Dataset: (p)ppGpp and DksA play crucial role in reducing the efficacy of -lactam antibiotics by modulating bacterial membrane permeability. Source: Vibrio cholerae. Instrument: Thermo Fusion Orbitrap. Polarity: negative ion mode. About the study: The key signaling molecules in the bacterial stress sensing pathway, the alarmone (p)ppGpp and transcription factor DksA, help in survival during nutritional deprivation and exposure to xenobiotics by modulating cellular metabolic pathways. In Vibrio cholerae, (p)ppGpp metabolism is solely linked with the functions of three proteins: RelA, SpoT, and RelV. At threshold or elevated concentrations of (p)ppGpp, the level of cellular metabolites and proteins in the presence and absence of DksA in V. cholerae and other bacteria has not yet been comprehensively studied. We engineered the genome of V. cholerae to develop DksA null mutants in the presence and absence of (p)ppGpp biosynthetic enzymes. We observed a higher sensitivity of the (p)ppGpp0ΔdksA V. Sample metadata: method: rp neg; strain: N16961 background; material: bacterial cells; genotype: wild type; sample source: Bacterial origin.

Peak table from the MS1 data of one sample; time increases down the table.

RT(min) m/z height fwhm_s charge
11.85 160.842 8.5e4 27 -
11.85 162.839 7.7e4 27 -
11.85 508.876 6.0e4 27 -
11.85 166.924 4.5e4 32 -
11.88 164.927 1.3e5 36 -
11.88 136.872 5.9e4 25 -
11.91 378.919 1.3e5 45 -
11.91 440.889 9.4e4 25 -
11.91 300.902 5.2e4 34 -
11.91 368.890 5.1e4 30 -
11.91 294.954 4.0e4 62 -
11.94 170.833 5.1e5 20 1
11.94 168.836 3.3e5 20 -
11.94 174.829 1.1e5 20 -
11.94 180.862 6.5e4 23 -
11.94 134.875 5.7e4 25 -
11.94 174.827 5.5e4 20 1
11.94 178.865 5.3e4 23 -
11.97 191.946 1.6e5 36 -
11.97 119.947 1.1e5 80 -
11.97 259.934 8.3e4 34 -
11.97 197.852 4.8e4 20 -
11.97 195.855 4.5e4 18 -
11.97 327.921 4.4e4 37 -
11.99 395.909 4.1e4 44 -
11.99 198.923 3.8e4 39 -
11.99 215.922 3.8e4 32 -
11.99 576.864 3.6e4 34 -
12.02 514.893 3.8e4 50 -
12.08 238.932 4.2e4 68 -
12.11 446.906 5.7e4 48 -
12.11 104.954 3.9e4 98 -
12.26 248.961 1.5e5 82 1
12.26 316.948 8.6e4 80 1
12.29 128.959 5.3e4 51 -
12.32 384.936 4.2e4 59 1
12.35 180.973 2.1e5 53 1
12.35 230.956 5.3e4 46 -
12.38 152.978 4.1e4 60 -
12.62 93.008 5.0e4 21 -
12.65 132.868 8.0e4 82 -
12.70 192.993 4.1e4 46 -
12.82 162.839 4.9e4 14 -
12.94 96.969 3.7e4 55 -
13.03 150.983 5.0e4 44 -
13.09 82.972 3.7e4 41 -
13.15 96.969 3.8e4 14 -
13.18 93.008 5.2e4 48 -
13.30 162.839 1.2e5 50 -
13.30 96.969 4.3e4 7 -
13.30 150.983 4.0e4 18 -
13.30 122.025 3.9e4 25 -
13.36 145.931 5.9e4 50 -
13.42 96.969 4.0e4 11 -
13.51 122.025 4.4e4 16 -
13.68 145.931 6.7e4 19 -
13.68 96.969 4.3e4 19 -
13.68 101.024 3.6e4 7 -
